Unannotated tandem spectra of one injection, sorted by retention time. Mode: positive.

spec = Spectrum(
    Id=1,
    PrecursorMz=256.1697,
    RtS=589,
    mzs=[239.145,240.157,190.108,226.091,212.237,178.110,133.081,188.141,240.930,240.799],
    intensities=[100,31,16,9,9,8,8,7,4,3]
)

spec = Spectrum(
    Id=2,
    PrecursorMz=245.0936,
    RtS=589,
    mzs=[245.096,124.089,165.108,211.167,90.972],
    intensities=[100,19,14,11,8]
)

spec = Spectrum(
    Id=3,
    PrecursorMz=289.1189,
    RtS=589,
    mzs=[230.136,184.876,242.845],
    intensities=[100,68,67]
)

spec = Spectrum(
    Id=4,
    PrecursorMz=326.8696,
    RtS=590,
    mzs=[158.965,90.975,283.183,325.270,190.899,269.035,223.066,204.869,325.330,279.894,279.979,259.095,175.030],
    intensities=[100,95,20,16,13,12,12,10,10,9,9,8,7]
)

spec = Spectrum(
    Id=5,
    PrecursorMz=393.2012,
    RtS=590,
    mzs=[226.952,158.963,391.219,342.803,254.987,190.907,90.978,167.028],
    intensities=[100,83,50,49,44,42,35,28]
)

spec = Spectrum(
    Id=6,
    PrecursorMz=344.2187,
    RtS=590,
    mzs=[327.201,132.982,158.064,216.927,240.142,158.963,221.138,328.212,342.272,325.183,234.019,140.910,330.973,177.107],
    intensities=[100,18,18,18,14,14,14,13,11,11,11,8,6,4]
)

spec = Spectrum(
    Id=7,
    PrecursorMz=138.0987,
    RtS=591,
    mzs=[138.104,137.107,138.083],
    intensities=[100,58,18]
)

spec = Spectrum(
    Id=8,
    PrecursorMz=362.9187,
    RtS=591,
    mzs=[226.952,158.964,176.975,160.978,327.283,361.131,200.954,90.976,294.984,361.230,344.970,260.838,241.218,227.761,227.947,304.148],
    intensities=[100,74,19,17,15,12,11,10,9,9,7,7,6,6,5,2]
)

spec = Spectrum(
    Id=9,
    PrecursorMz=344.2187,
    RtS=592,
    mzs=[327.207,175.060,80.940,252.879,217.012,315.081,342.228,158.962,240.241,208.965,213.180,284.918,277.909,303.829,297.831],
    intensities=[100,19,17,15,15,14,14,13,12,11,11,10,7,5,4]
)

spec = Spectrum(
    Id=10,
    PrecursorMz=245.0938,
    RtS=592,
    mzs=[245.097,124.081,176.071,148.080,176.979,176.117,187.084,203.116],
    intensities=[100,20,14,13,13,11,11,10]
)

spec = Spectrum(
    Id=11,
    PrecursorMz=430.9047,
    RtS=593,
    mzs=[226.952,158.963,294.939,429.272,90.986,293.995,285.817,227.026,362.941,296.872,176.972,265.005,281.250,429.311,330.227],
    intensities=[100,36,27,26,17,17,16,15,15,13,13,11,11,9,6]
)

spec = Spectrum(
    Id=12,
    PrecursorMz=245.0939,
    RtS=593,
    mzs=[124.085,213.072,176.065,168.069],
    intensities=[100,39,23,16]
)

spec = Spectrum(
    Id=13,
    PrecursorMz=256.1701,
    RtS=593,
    mzs=[239.150,240.151,177.112,189.043,140.971,254.247,139.109,90.975,189.015,240.124,254.132,213.130],
    intensities=[100,48,31,31,30,27,25,23,18,18,16,7]
)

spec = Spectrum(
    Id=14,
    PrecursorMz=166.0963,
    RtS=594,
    mzs=[125.079,124.081,148.938,110.059,80.949,107.958,138.069,121.070],
    intensities=[100,61,51,42,37,35,33,23]
)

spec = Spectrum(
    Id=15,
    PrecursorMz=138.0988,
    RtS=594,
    mzs=[137.105,138.100,137.083,136.969,137.070,137.131,137.987],
    intensities=[100,98,23,16,16,11,6]
)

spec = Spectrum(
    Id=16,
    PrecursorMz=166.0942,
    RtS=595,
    mzs=[124.087,80.951,149.051,148.089,125.087,122.070,98.918,108.104,149.081],
    intensities=[100,63,51,45,41,40,40,30,20]
)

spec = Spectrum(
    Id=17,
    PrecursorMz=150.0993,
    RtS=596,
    mzs=[150.099,133.075,115.053,110.057,80.948],
    intensities=[100,16,15,11,8]
)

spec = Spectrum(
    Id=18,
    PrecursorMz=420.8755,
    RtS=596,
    mzs=[216.922,226.956,222.914,309.907,216.876,286.891,402.804],
    intensities=[100,35,20,16,15,12,8]
)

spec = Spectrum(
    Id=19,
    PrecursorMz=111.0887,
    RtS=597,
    mzs=[111.092,89.001,100.010,92.943,97.951,98.953,101.037,79.024],
    intensities=[100,8,8,6,6,4,3,3]
)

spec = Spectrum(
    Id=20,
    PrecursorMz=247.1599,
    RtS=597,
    mzs=[124.086,233.929,223.101,172.074,206.138,207.132,209.947,126.964,161.076,131.946,124.924],
    intensities=[100,6,5,4,4,4,4,3,3,2,2]
)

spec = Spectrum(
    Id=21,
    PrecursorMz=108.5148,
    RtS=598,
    mzs=[88.022,98.013,97.007,100.012,104.922,87.008,89.967,102.033,101.010,96.008,107.009,88.006,97.030,100.032],
    intensities=[100,91,67,29,20,18,18,17,17,15,15,15,14,13]
)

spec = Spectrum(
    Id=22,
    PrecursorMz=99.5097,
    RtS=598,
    mzs=[97.010,97.028,79.017,88.023,87.004,88.002,98.007,82.013,96.009,86.939],
    intensities=[100,79,76,74,36,33,30,23,22,12]
)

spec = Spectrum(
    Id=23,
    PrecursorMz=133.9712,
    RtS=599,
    mzs=[115.963,114.965,116.965,113.963,97.988],
    intensities=[100,25,16,10,6]
)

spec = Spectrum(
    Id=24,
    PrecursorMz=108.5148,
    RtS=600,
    mzs=[87.005,99.012,98.013,95.010,77.998,88.024,86.005,96.010,100.023,86.025,90.945,98.962,89.006],
    intensities=[100,80,79,72,46,43,36,35,35,30,16,15,10]
)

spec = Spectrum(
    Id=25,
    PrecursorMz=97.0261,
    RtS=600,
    mzs=[78.997,90.945,97.028],
    intensities=[100,55,37]
)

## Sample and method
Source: Homo sapiens
MS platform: maXis
Study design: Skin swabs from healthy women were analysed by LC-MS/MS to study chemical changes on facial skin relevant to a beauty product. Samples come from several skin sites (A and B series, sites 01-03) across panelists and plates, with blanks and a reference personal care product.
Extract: ethanol-water 1:1
Clinical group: healthy
Method: C18 reverse phase, ESI positive, maXis
Material: facial skin swab
Project: Shiseido skin samples
MassIVE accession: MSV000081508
